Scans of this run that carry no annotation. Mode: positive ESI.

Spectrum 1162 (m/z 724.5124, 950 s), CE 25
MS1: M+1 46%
main peaks [15-100%]: m/z 119.085 126.124 142.116 153.124 160.901 181.138 214.811 226.759 298.011 341.334 416.735 458.279 572.704 679.457 724.513

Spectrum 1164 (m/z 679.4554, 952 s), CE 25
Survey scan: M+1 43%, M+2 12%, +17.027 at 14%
main peaks [15-100%]: m/z 119.085 133.065 679.456
other peaks [0-15%]: m/z 125.889 534.626 624.501 661.438

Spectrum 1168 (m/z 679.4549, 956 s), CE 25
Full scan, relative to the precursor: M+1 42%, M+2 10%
main peaks [15-100%]: m/z 119.085 133.064 679.452
other peaks [0-15%]: m/z 178.789 178.801 234.785 276.147 366.300 367.306 398.688 509.058 642.924 662.589

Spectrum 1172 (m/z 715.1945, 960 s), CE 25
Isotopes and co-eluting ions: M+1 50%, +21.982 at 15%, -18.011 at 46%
main peaks [15-100%]: m/z 121.028 203.199 474.796 697.181
other peaks [0-15%]: m/z 130.161 242.964 284.030 319.917 345.936 426.080 612.481

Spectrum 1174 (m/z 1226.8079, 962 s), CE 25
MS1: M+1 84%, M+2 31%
main peaks [15-100%]: m/z 147.050 264.162 424.809 448.371 448.888 543.555 1060.114

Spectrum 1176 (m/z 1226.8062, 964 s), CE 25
main peaks [15-100%]: m/z 100.968 105.895 171.970 191.947 212.054 238.933 310.150 350.047 415.196 431.447 545.651 641.560 648.070 841.012 881.415 1068.558 1129.892 1146.543

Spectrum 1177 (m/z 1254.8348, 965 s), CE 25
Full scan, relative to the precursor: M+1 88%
main peaks [15-100%]: m/z 135.870 163.011 170.009 181.004 191.816 259.169 311.778 341.955 527.139 599.625 731.233 1129.879

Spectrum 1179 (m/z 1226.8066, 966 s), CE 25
main peaks [15-100%]: m/z 259.168
other peaks [0-15%]: m/z 103.914 121.019 126.098 133.078 245.743 379.464 418.789 441.067 450.863 594.807 622.099 915.469 972.829 1079.291 1094.032

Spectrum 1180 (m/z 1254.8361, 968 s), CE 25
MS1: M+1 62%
main peaks [15-100%]: m/z 108.061 140.186 198.944 216.097 259.168 293.306 302.108 357.333 418.127 513.159 557.433 564.649 701.922 911.231 931.426 1129.906

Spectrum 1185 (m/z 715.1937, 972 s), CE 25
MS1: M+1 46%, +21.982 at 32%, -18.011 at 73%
main peaks [15-100%]: m/z 121.028 697.181
other peaks [0-15%]: m/z 139.914 154.006 255.233 292.953 476.191 622.008

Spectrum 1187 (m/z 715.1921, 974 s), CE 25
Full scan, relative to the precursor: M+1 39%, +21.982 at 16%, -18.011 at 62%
main peaks [15-100%]: m/z 121.028 236.252 365.444 379.813 392.015 681.636 696.006 697.182
other peaks [0-15%]: m/z 241.035 258.042 286.688 426.443 560.600 621.982 643.198

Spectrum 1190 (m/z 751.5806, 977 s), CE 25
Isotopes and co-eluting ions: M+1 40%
main peaks [15-100%]: m/z 340.319 459.300 644.889 751.582
other peaks [0-15%]: m/z 115.925 170.886 236.771 238.944 323.094 345.837 458.654 495.882 551.643 595.003

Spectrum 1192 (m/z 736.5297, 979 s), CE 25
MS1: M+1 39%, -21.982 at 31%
main peaks [15-100%]: m/z 736.531
other peaks [0-15%]: m/z 133.015 223.151 224.089 267.836 448.405 599.093 701.760

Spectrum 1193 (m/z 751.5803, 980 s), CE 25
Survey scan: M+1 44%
main peaks [15-100%]: m/z 167.083 338.420 340.322 423.123 533.867 620.022 634.357 751.584
other peaks [0-15%]: m/z 115.906 181.016 682.166

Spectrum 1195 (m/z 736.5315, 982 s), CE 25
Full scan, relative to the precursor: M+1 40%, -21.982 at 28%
main peaks [15-100%]: m/z 736.530
other peaks [0-15%]: m/z 108.843 148.175 192.126 281.013 287.232 352.672 373.784 431.694 705.822

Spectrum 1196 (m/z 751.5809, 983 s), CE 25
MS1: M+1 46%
main peaks [15-100%]: m/z 100.134 108.026 273.951 319.855 340.320 380.001 384.737 428.193 486.915 516.506 529.469 679.195 751.578

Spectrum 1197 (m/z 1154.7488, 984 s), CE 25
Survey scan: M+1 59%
main peaks [15-100%]: m/z 150.992 170.091 191.852 257.039 482.264 496.449 563.289 646.099 747.382 757.056 1066.468 1106.737 1129.899

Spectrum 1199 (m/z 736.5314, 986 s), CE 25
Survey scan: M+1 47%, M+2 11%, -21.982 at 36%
main peaks [15-100%]: m/z 736.530
other peaks [0-15%]: m/z 123.054 167.008 197.988 265.190 564.645 587.292 629.765

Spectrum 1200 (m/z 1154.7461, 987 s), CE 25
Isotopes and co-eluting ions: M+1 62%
main peaks [15-100%]: m/z 129.997 138.139 158.197 231.079 390.276 432.154 515.941 764.246 803.475 1129.905 1138.605 1154.743

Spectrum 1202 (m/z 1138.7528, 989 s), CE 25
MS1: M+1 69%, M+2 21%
main peaks [15-100%]: m/z 114.096 123.140 146.010 169.876 312.851 328.777 422.031 458.799 532.280 544.666 563.221 619.289 675.352 729.281 731.414 787.463 1012.487 1129.912

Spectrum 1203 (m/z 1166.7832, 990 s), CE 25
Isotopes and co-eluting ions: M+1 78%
main peaks [15-100%]: m/z 131.835 181.152 204.077 370.739 371.401 427.136 596.620 616.461 659.642 931.852 971.475 1129.942 1132.189 1136.976 1166.772

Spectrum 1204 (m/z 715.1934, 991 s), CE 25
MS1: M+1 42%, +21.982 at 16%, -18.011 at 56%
main peaks [15-100%]: m/z 121.028 452.293 697.184
other peaks [0-15%]: m/z 122.153 146.975 323.719 570.240 674.018

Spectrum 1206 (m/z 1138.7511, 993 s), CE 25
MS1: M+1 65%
main peaks [15-100%]: m/z 107.114 223.765 330.392 387.821 419.025 563.224 567.841 618.339 619.294 675.348 729.285 731.412 785.330 786.344 978.926 1015.031 1120.782 1129.890

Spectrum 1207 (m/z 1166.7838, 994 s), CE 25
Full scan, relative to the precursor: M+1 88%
main peaks [15-100%]: m/z 147.058 177.051 208.993 212.905 230.261 279.262 296.800 491.156 543.803 615.670 753.664 762.600 812.569 856.496 912.339 1015.152 1129.886

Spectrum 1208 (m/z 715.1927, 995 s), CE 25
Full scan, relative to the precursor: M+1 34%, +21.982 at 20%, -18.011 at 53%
main peaks [15-100%]: m/z 121.028 134.098 331.052 335.948 573.734 670.640 697.182 713.212
other peaks [0-15%]: m/z 138.024 162.815 270.066 447.687

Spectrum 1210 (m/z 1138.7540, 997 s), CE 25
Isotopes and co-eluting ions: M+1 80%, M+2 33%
main peaks [15-100%]: m/z 107.864 185.974 305.743 305.875 531.890 563.219 634.649 675.354 686.724 731.418 752.195 773.492 776.267 848.186 903.659 979.612 1129.905

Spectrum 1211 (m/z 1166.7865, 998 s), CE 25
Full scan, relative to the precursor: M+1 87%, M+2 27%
main peaks [15-100%]: m/z 102.121 105.969 153.896 357.846 436.188 538.607 607.155 608.622 685.667 943.659 1009.712 1050.560 1083.228 1129.900

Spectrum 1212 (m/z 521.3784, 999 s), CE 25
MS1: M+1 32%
main peaks [15-100%]: m/z 521.380
other peaks [0-15%]: m/z 236.797 276.250 375.835 377.263

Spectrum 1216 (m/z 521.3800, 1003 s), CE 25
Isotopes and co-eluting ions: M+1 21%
main peaks [15-100%]: m/z 521.380
other peaks [0-15%]: m/z 162.201 170.836 176.812 200.120 208.984 221.276 304.788 323.880 355.282

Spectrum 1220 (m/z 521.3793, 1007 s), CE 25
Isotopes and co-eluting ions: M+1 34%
main peaks [15-100%]: m/z 521.380
other peaks [0-15%]: m/z 103.128 126.160 177.180 273.051 312.798 483.584

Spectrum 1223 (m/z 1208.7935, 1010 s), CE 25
main peaks [15-100%]: m/z 150.015 201.089 219.762 246.054 257.152 429.930 465.829 480.574 538.722 817.681 818.890 940.231 990.104 1121.278 1129.905

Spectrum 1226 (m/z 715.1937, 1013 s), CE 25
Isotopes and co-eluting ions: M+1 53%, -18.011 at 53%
main peaks [15-100%]: m/z 121.028 599.499 697.182
other peaks [0-15%]: m/z 264.010 271.942 295.223 313.729

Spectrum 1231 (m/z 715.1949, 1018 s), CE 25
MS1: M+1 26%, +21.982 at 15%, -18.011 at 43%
main peaks [15-100%]: m/z 121.028 697.182
other peaks [0-15%]: m/z 113.118 116.951 137.884 206.970 278.770 299.282 346.368 447.203 521.641 541.272 603.415

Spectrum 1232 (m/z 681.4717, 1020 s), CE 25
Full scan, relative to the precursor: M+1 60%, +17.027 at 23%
main peaks [15-100%]: m/z 119.085 681.471
other peaks [0-15%]: m/z 185.027 335.025 367.312 433.669 649.348

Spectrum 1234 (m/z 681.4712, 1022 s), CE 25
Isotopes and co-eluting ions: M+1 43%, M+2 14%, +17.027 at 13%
main peaks [15-100%]: m/z 119.085 681.471
other peaks [0-15%]: m/z 224.111 340.906 352.885 625.548

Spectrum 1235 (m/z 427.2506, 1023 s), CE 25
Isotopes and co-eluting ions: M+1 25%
main peaks [15-100%]: m/z 427.251
other peaks [0-15%]: m/z 110.143 118.911 195.823 197.989 273.062 289.058 341.127 355.139 396.148

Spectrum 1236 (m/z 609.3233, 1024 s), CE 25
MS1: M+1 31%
main peaks [15-100%]: m/z 609.325
other peaks [0-15%]: m/z 107.002 114.877 126.961 166.973 170.959 259.918 308.886 310.868 388.076 433.757 467.676

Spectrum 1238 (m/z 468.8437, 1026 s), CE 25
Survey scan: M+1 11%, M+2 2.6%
main peaks [15-100%]: m/z 100.957 101.037 137.901 147.021 243.132 370.855

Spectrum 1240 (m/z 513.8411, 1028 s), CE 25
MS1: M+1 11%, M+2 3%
main peaks [15-100%]: m/z 196.085 223.104 314.185 321.133 405.782 405.943

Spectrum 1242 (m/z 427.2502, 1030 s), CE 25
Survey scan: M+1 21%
main peaks [15-100%]: m/z 427.251
other peaks [0-15%]: m/z 105.065 203.256 229.001 234.079 316.687 409.393 417.179

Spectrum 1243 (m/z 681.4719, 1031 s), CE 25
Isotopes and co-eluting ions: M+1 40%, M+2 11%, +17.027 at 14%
main peaks [15-100%]: m/z 119.085 681.471
other peaks [0-15%]: m/z 288.909 300.126 329.822 343.859 355.414 364.033 413.910 420.253 424.802 438.843 499.387 572.515 603.233

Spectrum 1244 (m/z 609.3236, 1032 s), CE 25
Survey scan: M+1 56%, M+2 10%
main peaks [15-100%]: m/z 609.325
other peaks [0-15%]: m/z 122.921 184.875 213.025 405.734 416.318 424.066 569.496

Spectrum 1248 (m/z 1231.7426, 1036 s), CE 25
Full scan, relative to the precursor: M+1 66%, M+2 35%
main peaks [15-100%]: m/z 1231.741
other peaks [0-15%]: m/z 136.860 176.824 186.012 238.060 273.925 291.784 376.398 403.719 617.800 633.802 687.196 994.409 1042.853 1129.911

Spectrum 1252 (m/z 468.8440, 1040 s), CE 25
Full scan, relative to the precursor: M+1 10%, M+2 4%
main peaks [15-100%]: m/z 129.145 129.877 207.173 274.282 310.197 372.816 440.140

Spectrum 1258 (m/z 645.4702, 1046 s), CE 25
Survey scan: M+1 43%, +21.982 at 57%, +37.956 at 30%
main peaks [15-100%]: m/z 113.001 113.841 157.028 208.775 241.999 245.220 263.201 291.231 337.236 396.992 403.876 418.022 466.419 548.172 592.720 645.471

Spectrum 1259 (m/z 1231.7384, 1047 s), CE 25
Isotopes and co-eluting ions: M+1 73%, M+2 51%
main peaks [15-100%]: m/z 296.837 471.038 727.718 820.276 1129.895 1191.201 1231.732
other peaks [0-15%]: m/z 175.861 221.074 648.995 706.133 1002.953

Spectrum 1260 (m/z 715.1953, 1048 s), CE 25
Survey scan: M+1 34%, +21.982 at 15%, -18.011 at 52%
main peaks [15-100%]: m/z 121.028 697.187
other peaks [0-15%]: m/z 220.128 386.764 406.906 711.783

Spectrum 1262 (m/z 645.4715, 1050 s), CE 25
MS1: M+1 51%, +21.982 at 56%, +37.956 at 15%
main peaks [15-100%]: m/z 129.051 149.180 150.028 248.188 281.096 291.230 408.773 462.215 488.392 519.578 607.153 645.474

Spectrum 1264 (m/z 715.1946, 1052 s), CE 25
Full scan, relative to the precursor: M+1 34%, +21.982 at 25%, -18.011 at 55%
main peaks [15-100%]: m/z 121.028 489.724 697.183 713.226
other peaks [0-15%]: m/z 251.137 342.136 422.095 554.530

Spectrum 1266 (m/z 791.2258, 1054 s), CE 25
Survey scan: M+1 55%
main peaks [15-100%]: m/z 121.028 153.962 180.151 213.051 302.782 509.171 642.692 706.953 749.400 791.220

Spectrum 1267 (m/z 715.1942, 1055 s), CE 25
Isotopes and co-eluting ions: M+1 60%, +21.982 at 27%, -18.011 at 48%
main peaks [15-100%]: m/z 121.028 247.833 251.883 697.185
other peaks [0-15%]: m/z 133.034 170.981 184.133 280.184 286.809

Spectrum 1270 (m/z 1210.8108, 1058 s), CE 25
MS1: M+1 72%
main peaks [15-100%]: m/z 101.868 109.095 159.079 175.841 201.127 259.168 274.154 465.023 546.168 546.909 570.379 615.415 726.312 805.677 850.415 1018.247 1019.576 1129.916

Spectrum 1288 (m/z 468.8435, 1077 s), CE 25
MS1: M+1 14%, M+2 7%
main peaks [15-100%]: m/z 151.826 200.920 202.867 249.821 276.186 283.055 299.251

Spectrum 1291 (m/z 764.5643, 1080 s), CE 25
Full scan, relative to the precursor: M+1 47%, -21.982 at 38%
main peaks [15-100%]: m/z 764.564
other peaks [0-15%]: m/z 261.792 267.174 281.920 298.228 324.090 388.713 440.195 460.677 663.609 683.370

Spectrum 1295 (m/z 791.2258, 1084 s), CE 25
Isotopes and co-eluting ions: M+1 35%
main peaks [15-100%]: m/z 121.028 221.962 242.900 304.346 660.445 690.110 697.176 720.433 791.219

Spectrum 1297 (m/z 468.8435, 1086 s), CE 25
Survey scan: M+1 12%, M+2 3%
main peaks [15-100%]: m/z 110.934 111.917 145.859 148.075 171.075 266.239 380.091 397.406 410.393

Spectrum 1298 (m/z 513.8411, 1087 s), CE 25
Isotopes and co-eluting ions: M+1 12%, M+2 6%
main peaks [15-100%]: m/z 104.912 118.077 138.045 140.886 145.898 221.837 263.985 385.250 434.106

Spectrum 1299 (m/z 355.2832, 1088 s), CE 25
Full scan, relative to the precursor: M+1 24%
main peaks [15-100%]: m/z 355.283
other peaks [0-15%]: m/z 138.012 146.000 182.810 195.911 270.244 285.007

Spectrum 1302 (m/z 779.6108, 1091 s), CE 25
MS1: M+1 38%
main peaks [15-100%]: m/z 368.351 779.611
other peaks [0-15%]: m/z 129.115 157.109 161.977 280.164 404.164 459.299 534.841 550.577 702.920

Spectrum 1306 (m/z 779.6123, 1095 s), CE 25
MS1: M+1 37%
main peaks [15-100%]: m/z 155.904 271.994 349.391 368.350 371.073 496.209 542.378 655.445 748.651 779.615
other peaks [0-15%]: m/z 132.913 185.012 185.846 295.075 612.321

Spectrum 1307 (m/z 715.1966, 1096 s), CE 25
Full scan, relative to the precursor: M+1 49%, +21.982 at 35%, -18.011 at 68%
main peaks [15-100%]: m/z 121.028 130.014 424.057 444.826 538.211 697.183
other peaks [0-15%]: m/z 114.935 157.892 172.168 330.801 695.729

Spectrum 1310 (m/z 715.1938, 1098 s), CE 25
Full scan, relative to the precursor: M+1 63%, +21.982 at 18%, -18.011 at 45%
main peaks [15-100%]: m/z 121.028 466.061 697.182 713.238
other peaks [0-15%]: m/z 114.849 127.054 440.849 448.118

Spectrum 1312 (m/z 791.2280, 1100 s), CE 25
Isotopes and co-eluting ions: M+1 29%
main peaks [15-100%]: m/z 120.143 121.028 131.159 167.039 174.074 213.054 217.844 276.803 302.754 697.176 736.010 737.867 791.223

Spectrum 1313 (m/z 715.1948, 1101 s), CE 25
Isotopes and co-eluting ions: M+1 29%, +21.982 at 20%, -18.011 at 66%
main peaks [15-100%]: m/z 121.028 269.229 697.182
other peaks [0-15%]: m/z 109.038 170.151 174.106 411.983 436.243 516.458 636.104 658.282

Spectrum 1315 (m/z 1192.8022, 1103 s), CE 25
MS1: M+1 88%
main peaks [15-100%]: m/z 151.186 186.086 259.167 292.778 366.434 431.446 555.572 942.396 1057.634 1083.665 1106.672 1129.950

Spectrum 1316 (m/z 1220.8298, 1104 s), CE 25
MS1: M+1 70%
main peaks [15-100%]: m/z 259.169 1129.928
other peaks [0-15%]: m/z 187.116 303.854 311.388 326.326 405.669 417.816 526.575 558.220 567.177 622.133 860.950 1146.543

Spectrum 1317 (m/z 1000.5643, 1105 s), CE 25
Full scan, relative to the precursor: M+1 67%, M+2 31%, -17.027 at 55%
main peaks [15-100%]: m/z 163.995 240.881 340.127 475.241 541.648 596.617

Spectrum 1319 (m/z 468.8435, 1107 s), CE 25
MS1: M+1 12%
main peaks [15-100%]: m/z 110.019 205.936 319.655 351.299

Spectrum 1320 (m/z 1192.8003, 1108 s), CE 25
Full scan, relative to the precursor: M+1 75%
main peaks [15-100%]: m/z 154.838 202.919 241.759 259.168 381.038 435.402 662.802 786.405 967.444 996.182 1097.689 1129.939

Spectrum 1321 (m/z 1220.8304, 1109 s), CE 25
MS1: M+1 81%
main peaks [15-100%]: m/z 259.168 1129.892
other peaks [0-15%]: m/z 152.915 308.340 321.817 345.167 368.437 385.047 387.665 516.208 552.072 582.919 626.173 701.984 796.989 1106.653 1148.130 1220.836

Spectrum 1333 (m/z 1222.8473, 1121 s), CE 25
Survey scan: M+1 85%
main peaks [15-100%]: m/z 1222.847
other peaks [0-15%]: m/z 101.928 135.872 259.170 260.173 283.870 450.432 563.225 675.348 729.283 731.411 785.330 843.536 899.605 916.831 1083.496 1129.802

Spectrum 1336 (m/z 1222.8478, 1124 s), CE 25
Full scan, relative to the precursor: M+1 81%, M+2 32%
main peaks [15-100%]: m/z 1222.846
other peaks [0-15%]: m/z 135.872 147.195 259.168 272.076 381.757 563.238 619.287 675.347 729.278 731.406 780.468 785.338 1002.216 1106.614 1129.860 1219.763 1220.708

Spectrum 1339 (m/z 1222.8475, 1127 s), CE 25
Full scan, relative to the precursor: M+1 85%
main peaks [15-100%]: m/z 1222.846
other peaks [0-15%]: m/z 135.871 241.130 259.167 291.232 388.679 521.404 668.721 675.351 729.287 731.409 843.540 977.979 1129.884

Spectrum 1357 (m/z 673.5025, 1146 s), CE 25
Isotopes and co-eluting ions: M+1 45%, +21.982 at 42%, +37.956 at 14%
main peaks [15-100%]: m/z 291.232 365.268 673.503
other peaks [0-15%]: m/z 155.857 169.798 296.186 321.104 326.699 347.851 359.037 363.925 384.020 384.975 434.307 655.491

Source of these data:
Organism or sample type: Hevea collina
Instrument: Thermo LTQ XL
Material: latex
Method: positive mode, reversed phase C18
Run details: species: H. collina; sample source: Latex; chromatography: Reversed phase; CERI L-column3 C18 Metal-Free column (100 x 2mm, 2µm)
Title: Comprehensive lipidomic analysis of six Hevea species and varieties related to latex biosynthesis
